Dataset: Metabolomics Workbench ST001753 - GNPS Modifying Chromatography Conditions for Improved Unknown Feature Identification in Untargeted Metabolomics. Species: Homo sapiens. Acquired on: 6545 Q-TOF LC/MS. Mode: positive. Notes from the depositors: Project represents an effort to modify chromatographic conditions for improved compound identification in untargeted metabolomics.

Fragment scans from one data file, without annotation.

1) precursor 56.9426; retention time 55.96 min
strong (>30%): 56.9416
medium (5-30%): 41.0266

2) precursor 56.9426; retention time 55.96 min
strong (>30%): 56.9424
medium (5-30%): 42.0353 41.0259

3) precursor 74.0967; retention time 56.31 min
strong (>30%): 46.0657 44.0498
medium (5-30%): 74.0981
weak (<5%): 58.0269 56.9362

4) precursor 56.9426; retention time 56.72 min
strong (>30%): 56.0498 55.9348
medium (5-30%): 57.0528 56.9646 56.9421
weak (<5%): 55.9907

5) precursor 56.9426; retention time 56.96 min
strong (>30%): 56.9420
medium (5-30%): 42.0337

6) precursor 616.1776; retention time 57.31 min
strong (>30%): 616.1747
medium (5-30%): 299.1374
weak (<5%): 598.2437 584.3025 557.1622 498.1418 412.1577 303.1300 301.1169 300.1235 297.1270 286.1272 285.1194 146.9789

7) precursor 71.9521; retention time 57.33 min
strong (>30%): 71.9522 57.0583 44.0502
medium (5-30%): 56.0495 55.9574 55.9345 42.0337

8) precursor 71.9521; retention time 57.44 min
strong (>30%): 71.9521 55.0551 44.0501 42.0336
medium (5-30%): 57.0573 56.0508 55.9573 55.9342 44.0220
weak (<5%): 42.2765 42.1364 40.1117

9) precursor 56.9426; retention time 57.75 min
strong (>30%): 56.0502 55.9350
medium (5-30%): 57.0514 56.9658 56.9422
weak (<5%): 57.2761 56.9934 55.9756

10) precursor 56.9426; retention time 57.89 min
strong (>30%): 56.9423
medium (5-30%): 42.0337
weak (<5%): 41.2931 41.0394

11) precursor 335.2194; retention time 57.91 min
strong (>30%): 335.2170
medium (5-30%): 299.1988 257.1474 205.1575 177.1149 174.0481 161.0970 147.0763 133.1004 123.1155 95.0504 91.0530 73.0285 43.0540

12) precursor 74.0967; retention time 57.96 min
strong (>30%): 74.0974 46.0656 44.0504
medium (5-30%): 58.0271 42.0343
weak (<5%): 46.0899

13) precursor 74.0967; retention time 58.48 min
strong (>30%): 46.0658 44.0496
medium (5-30%): 74.0959 56.9353
weak (<5%): 55.9347 46.3026 44.3549 42.0335

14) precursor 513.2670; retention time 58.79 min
strong (>30%): 337.2337
medium (5-30%): 513.2629 400.0901 374.1129 338.2364
weak (<5%): 184.0726 104.1067

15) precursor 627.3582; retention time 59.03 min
strong (>30%): 415.3019
medium (5-30%): 433.3122 416.3056 414.2978 340.2702
weak (<5%): 591.3314 451.3235 434.3175 432.3102 339.2664 76.0395

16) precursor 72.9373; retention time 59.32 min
strong (>30%): 72.9371 55.9347
medium (5-30%): 57.0575 44.0501
weak (<5%): 44.9927 44.0146

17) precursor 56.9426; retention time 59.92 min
strong (>30%): 56.9424
weak (<5%): 42.0349 41.0405

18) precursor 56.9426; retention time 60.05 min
strong (>30%): 56.9418
medium (5-30%): 41.0389

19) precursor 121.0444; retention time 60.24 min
strong (>30%): 94.0461 65.0444
medium (5-30%): 93.0392 67.0351
weak (<5%): 79.0604 77.0445 52.0236

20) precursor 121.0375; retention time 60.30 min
strong (>30%): 65.0572
medium (5-30%): 94.0602 93.0538 67.0478
weak (<5%): 77.0575

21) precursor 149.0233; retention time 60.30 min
strong (>30%): 121.0499 93.0539 65.0573

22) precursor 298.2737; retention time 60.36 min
strong (>30%): 280.2841 95.1056 56.0671 55.0716
medium (5-30%): 262.2749 250.2745 109.1217 93.0896 83.1053 82.0852 81.0891 69.0881 67.0729 58.0462

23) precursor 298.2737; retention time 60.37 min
strong (>30%): 280.2841 56.0670 55.0717
medium (5-30%): 262.2741 250.2746 109.1211 95.1060 93.0899 83.1047 82.0849 81.0890 69.0883 67.0726 58.0469

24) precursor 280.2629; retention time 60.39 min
strong (>30%): 262.2738 250.2749 150.0474 149.0453 95.1058 83.1051 81.0889 69.0884 67.0729 56.0666 55.0714
medium (5-30%): 93.0900 79.0732 57.0870

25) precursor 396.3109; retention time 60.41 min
strong (>30%): 85.0480
medium (5-30%): 69.0887
weak (<5%): 235.2272 217.2169 147.1391 144.1232 109.1226 97.1217 95.1057 83.1052 81.0890

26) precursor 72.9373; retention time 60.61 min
strong (>30%): 72.9371 55.9349
medium (5-30%): 55.0542 44.9980 44.0501
weak (<5%): 56.0475 56.0365 45.0345

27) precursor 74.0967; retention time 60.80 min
strong (>30%): 74.0961 46.0656 44.0496 42.0342
medium (5-30%): 56.9349
weak (<5%): 56.9960

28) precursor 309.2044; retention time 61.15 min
strong (>30%): 309.2009 291.1932 273.1837 255.1738 163.1108 159.1161 147.1164 145.1004 97.0649 95.0847 67.0539
medium (5-30%): 121.1002 81.0689 57.0706

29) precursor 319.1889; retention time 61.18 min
strong (>30%): 319.1864
medium (5-30%): 261.1490 209.1297 207.1135 205.1178 199.1140 131.0860 121.1014 119.0849 95.0847 81.0700 71.0866 70.0752 69.0702

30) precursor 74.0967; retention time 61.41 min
strong (>30%): 46.0657 44.0501
medium (5-30%): 74.0964 57.0325 55.9353 49.9880 46.0279 43.0547 42.0347
weak (<5%): 56.9341 46.4944

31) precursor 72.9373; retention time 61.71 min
strong (>30%): 72.9370 55.9350
medium (5-30%): 57.0570 56.0617 44.0499
weak (<5%): 57.0332 45.0332 44.9919

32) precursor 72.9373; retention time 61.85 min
strong (>30%): 72.9372 55.9351
medium (5-30%): 57.0570 55.0547 45.0203 44.9974 44.0504
weak (<5%): 42.0342

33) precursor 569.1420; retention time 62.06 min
strong (>30%): 569.1403 296.0638
medium (5-30%): 552.1353
weak (<5%): 400.0901 308.0107 297.0661 240.0952 168.0639 90.0642

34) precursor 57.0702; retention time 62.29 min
strong (>30%): 41.0392

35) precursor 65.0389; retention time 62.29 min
strong (>30%): 65.0388
medium (5-30%): 62.9812

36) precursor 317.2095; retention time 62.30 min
strong (>30%): 317.2072
medium (5-30%): 271.2012 253.1914 215.1402 173.0949 159.1140 131.0859 107.0861 107.0487 95.0850 81.0704 69.0702 57.0711 43.0558

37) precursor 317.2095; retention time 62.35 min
strong (>30%): 317.2063 69.0711
medium (5-30%): 235.1306 221.1176 215.1410 163.0738 161.0947 159.0812 121.0634 107.0846 93.0695 81.0696 79.0539 55.0180

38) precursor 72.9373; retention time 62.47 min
strong (>30%): 72.9374 55.9348
medium (5-30%): 55.0547 44.0506 42.0338
weak (<5%): 43.0404

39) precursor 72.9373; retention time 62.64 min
strong (>30%): 72.9381 55.9356
medium (5-30%): 57.0563 55.0552 44.0507 44.0135
weak (<5%): 56.0504 44.9972 42.0345 41.0395

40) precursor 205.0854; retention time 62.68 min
strong (>30%): 149.0245
medium (5-30%): 121.0300 93.0354 65.0400 57.0718 41.0403
weak (<5%): 100.1135

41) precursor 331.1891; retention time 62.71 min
strong (>30%): 331.1911 119.0882
medium (5-30%): 314.1733 299.2040 212.2413 193.1234 193.0885 133.0752 121.1011 107.0877 98.9869 94.0779 91.0557 43.0564

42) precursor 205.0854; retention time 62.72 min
strong (>30%): 149.0259
medium (5-30%): 121.0311 93.0362 65.0412 57.0726 41.0414

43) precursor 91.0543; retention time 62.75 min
strong (>30%): 91.0576 65.0422
medium (5-30%): 63.0260 51.0264 41.0418

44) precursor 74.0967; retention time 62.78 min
strong (>30%): 46.0678
medium (5-30%): 74.1002 46.0318 45.0608 44.0518 42.0356

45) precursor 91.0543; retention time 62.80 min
strong (>30%): 91.0556 65.0403
medium (5-30%): 63.0245 41.0404
weak (<5%): 62.9648 51.0247

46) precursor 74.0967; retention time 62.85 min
strong (>30%): 46.0658 44.0504
medium (5-30%): 74.0968 57.9338 56.9364
weak (<5%): 46.1852 45.0561 42.0335

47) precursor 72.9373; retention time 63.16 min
strong (>30%): 72.9373 55.9349
medium (5-30%): 57.0578 44.9974
weak (<5%): 56.4159

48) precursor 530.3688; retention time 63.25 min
strong (>30%): 530.3679
medium (5-30%): 458.3438 297.2398 60.0814
weak (<5%): 382.2642 381.2597 354.2675 353.2898 353.2661 251.2334 213.1819 211.1615 95.0842 85.0300

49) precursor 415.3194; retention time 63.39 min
strong (>30%): 415.3146 397.3066 257.2250 215.1786 203.1793 189.1618 175.1490 161.1303 157.0853 147.1163 121.1022 119.0853 109.1008 85.0647

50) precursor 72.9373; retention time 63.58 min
strong (>30%): 72.9371 55.9346
medium (5-30%): 57.0569 56.9673 56.0494 44.0496 42.0342
weak (<5%): 56.3009 45.0334

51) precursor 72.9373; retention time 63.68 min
strong (>30%): 72.9375 55.9343
medium (5-30%): 56.9642 44.9975 42.0333
weak (<5%): 57.2469 56.0507 45.0170

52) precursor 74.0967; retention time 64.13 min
strong (>30%): 74.0967 46.0654
medium (5-30%): 57.9602 57.9341 44.0504
weak (<5%): 56.9347 46.5020 45.0564

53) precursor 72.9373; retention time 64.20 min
strong (>30%): 72.9370 55.9345
medium (5-30%): 56.9373 45.0342 44.0501
weak (<5%): 57.0529 44.9921

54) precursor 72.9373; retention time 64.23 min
strong (>30%): 72.9372 55.9347
medium (5-30%): 57.0580 55.0550 44.9973 42.0340
weak (<5%): 41.0379

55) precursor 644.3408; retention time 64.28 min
strong (>30%): 644.3386 468.3069
medium (5-30%): 469.3101
weak (<5%): 450.2953 371.2011 199.0192 93.0444 89.0587

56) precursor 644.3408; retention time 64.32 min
strong (>30%): 644.3363 468.3068
medium (5-30%): 469.3121
weak (<5%): 581.2299 450.3017 283.2744 237.1454 200.0187 199.0180 177.1118 131.0695 123.0769 89.0595 67.0147

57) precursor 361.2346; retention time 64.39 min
strong (>30%): 361.2341
medium (5-30%): 325.2173 315.1905 263.2526 173.1370 145.0969 137.1317 133.1025 113.9626 109.0641 107.0853 93.0685 83.0860 43.0543

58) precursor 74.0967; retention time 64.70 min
strong (>30%): 46.0660 44.0504
medium (5-30%): 74.0964 57.9354 56.9358 41.9585 41.0272
weak (<5%): 47.0768 45.0570

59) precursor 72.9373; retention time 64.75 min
strong (>30%): 72.9373 55.9347 44.0499
medium (5-30%): 56.0579 53.9394 42.0346
weak (<5%): 57.0571 44.9967

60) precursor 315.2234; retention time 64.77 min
strong (>30%): 199.1096 173.1311 171.1183 167.0816 155.0862 125.0974 117.0702 111.0439 107.0494 93.0689 67.0544 57.0697 55.0176 43.0543

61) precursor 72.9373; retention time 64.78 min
strong (>30%): 72.9373 55.9348
medium (5-30%): 57.0574 44.9966 44.0502 42.0351 41.0385
weak (<5%): 56.9632 53.9395

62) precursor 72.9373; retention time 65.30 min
strong (>30%): 72.9368 55.9349
medium (5-30%): 56.0576 44.0497 42.0342
weak (<5%): 57.0566 55.0187 43.0173

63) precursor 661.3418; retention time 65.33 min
strong (>30%): 661.3405 485.3075 309.2737
medium (5-30%): 486.3173 310.2791 209.1151 199.0199 120.1588
weak (<5%): 509.0738 467.2878 337.1982 203.0089 123.0768 107.0862

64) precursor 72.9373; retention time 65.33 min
strong (>30%): 72.9369 55.9343
medium (5-30%): 44.0492 42.0426
weak (<5%): 57.0580 44.9985

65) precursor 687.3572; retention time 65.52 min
strong (>30%): 687.3544 511.3206 335.2885
medium (5-30%): 512.3245 493.3105 336.2946 217.0309 199.0187
weak (<5%): 592.2892 511.2602 306.1375 95.0121 71.0675 45.0338

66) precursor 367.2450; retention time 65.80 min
strong (>30%): 367.2447
medium (5-30%): 349.2704 335.2172 321.1040 314.2170 309.1473 305.2428 209.0054 171.1187 153.0888 105.0450 93.0713 67.0555 56.9657

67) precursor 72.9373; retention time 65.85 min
strong (>30%): 72.9371 55.9346
medium (5-30%): 55.0544 44.9983 44.0506
weak (<5%): 57.0345 56.0576

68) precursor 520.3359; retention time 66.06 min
strong (>30%): 520.3303
medium (5-30%): 485.3178 290.1794 289.1754 254.1431 253.1400 184.0719
weak (<5%): 353.2218 281.0489 280.2635 169.1153 137.1341 107.0844 69.0711

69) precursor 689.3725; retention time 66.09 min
strong (>30%): 689.3694 513.3386 337.3076
medium (5-30%): 514.3407 496.3270 495.3235 338.3102 217.0310
weak (<5%): 501.2504 419.2692 384.2106 302.3012

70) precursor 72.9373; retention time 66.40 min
strong (>30%): 72.9369 55.9346
medium (5-30%): 58.0429 44.9970 44.0494 43.0173
weak (<5%): 57.0563 46.0637 45.0337 44.9797 41.0390

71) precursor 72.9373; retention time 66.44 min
strong (>30%): 72.9373 55.9346
medium (5-30%): 57.0584 44.0499
weak (<5%): 56.0566 55.0548

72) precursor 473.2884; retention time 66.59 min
strong (>30%): 307.1862
medium (5-30%): 473.2834 308.1875 289.1757 95.0854
weak (<5%): 305.1715 110.1037 81.0690 67.0544

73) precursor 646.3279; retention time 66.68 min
strong (>30%): 646.3262 470.2940
medium (5-30%): 582.2407 469.2902 452.2830
weak (<5%): 512.3016 495.2294 471.2974 463.1958 451.2831 296.1088 179.0668

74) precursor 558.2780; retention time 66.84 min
strong (>30%): 490.2899 431.2148 104.1072
medium (5-30%): 491.2937 432.2174 409.1691
weak (<5%): 382.2989 105.1103 86.0950

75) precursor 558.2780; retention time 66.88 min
strong (>30%): 490.2889 431.2158 104.1072
medium (5-30%): 491.2894 409.1704 382.2997 86.0976
weak (<5%): 432.2209 381.2975 307.0246

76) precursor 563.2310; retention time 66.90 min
strong (>30%): 563.2277 461.1981 307.0246
medium (5-30%): 517.2217 507.2003 462.2034 353.0312 322.0126 308.0298 293.9570 278.9953 277.0161 235.0074 104.1070

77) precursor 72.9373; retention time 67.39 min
strong (>30%): 72.9380 55.9349
medium (5-30%): 55.0548 45.0352 44.0497
weak (<5%): 44.9982 44.0133

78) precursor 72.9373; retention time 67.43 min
strong (>30%): 72.9371 55.9345
medium (5-30%): 56.0508 45.0337 44.9973 44.0493 43.0354
weak (<5%): 42.0338

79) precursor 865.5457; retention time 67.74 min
strong (>30%): 473.2486 415.2800
medium (5-30%): 865.5404 474.2512 416.2831
weak (<5%): 199.0204

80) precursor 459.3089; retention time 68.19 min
strong (>30%): 459.3070
medium (5-30%): 290.1836 165.0898
weak (<5%): 441.2905 415.3101 273.1705 206.0551 190.1694 189.1605 189.1231 166.0946 150.1346 93.0706 79.0147

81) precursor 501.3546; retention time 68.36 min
strong (>30%): 501.3523
medium (5-30%): 483.3425
weak (<5%): 484.3437 466.3276 465.3326 443.2506 309.0757 308.0673 307.0788 307.0544 287.1598 215.1561 107.0867 60.0819

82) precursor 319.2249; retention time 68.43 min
strong (>30%): 319.2225
medium (5-30%): 301.2114 283.1032 252.0630 191.1366 173.1323 170.1053 145.0965 121.0641 118.0859 97.0660 83.0496 55.0555 43.0553

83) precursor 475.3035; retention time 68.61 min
strong (>30%): 475.3006 307.1864 289.1754
medium (5-30%): 335.2560 308.1925 44.0498
weak (<5%): 290.1794 209.1148 191.1023 146.9798 95.0850 62.0598

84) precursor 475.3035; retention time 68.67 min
strong (>30%): 475.2993 307.1865 289.1750
medium (5-30%): 335.2575 308.1890 191.0994 44.0500
weak (<5%): 431.2954 317.0654 290.1754 261.2141 184.0712 123.1152 109.0994

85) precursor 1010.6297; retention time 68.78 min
strong (>30%): 1010.6258
medium (5-30%): 517.3077 516.3051 104.1070
weak (<5%): 518.3122 509.3383 458.2347 457.2300 105.1102 86.0964 60.0811

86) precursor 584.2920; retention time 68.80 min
strong (>30%): 516.3051 104.1069
medium (5-30%): 517.3088 457.2319 435.1862 298.1245
weak (<5%): 297.1213 123.1155 86.0973

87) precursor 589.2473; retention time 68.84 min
strong (>30%): 589.2462 487.2136 307.0260
medium (5-30%): 543.2370 533.2206 430.1421 353.0311 322.0121 308.0278 278.9949 277.0171 235.0058 184.0734 104.1076

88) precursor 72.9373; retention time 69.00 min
strong (>30%): 72.9369 55.9343
medium (5-30%): 56.0507 55.0536 45.0472 44.0496 44.0131 42.0345
weak (<5%): 57.0565 53.0920

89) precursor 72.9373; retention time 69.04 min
strong (>30%): 72.9364 55.9345 44.0499
medium (5-30%): 57.0553 55.0547 45.0525 44.9979 42.0339
weak (<5%): 70.2959 67.7279 42.0709

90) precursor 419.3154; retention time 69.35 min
strong (>30%): 401.3035 383.2892 373.3109 347.2751 305.2082 299.2354 299.1973 263.1980 177.1211 105.0688 99.0802 91.0552 81.0695 57.0330

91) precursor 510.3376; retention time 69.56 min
strong (>30%): 466.3432
medium (5-30%): 467.3448 407.2680 389.2567 60.0805
weak (<5%): 185.0955
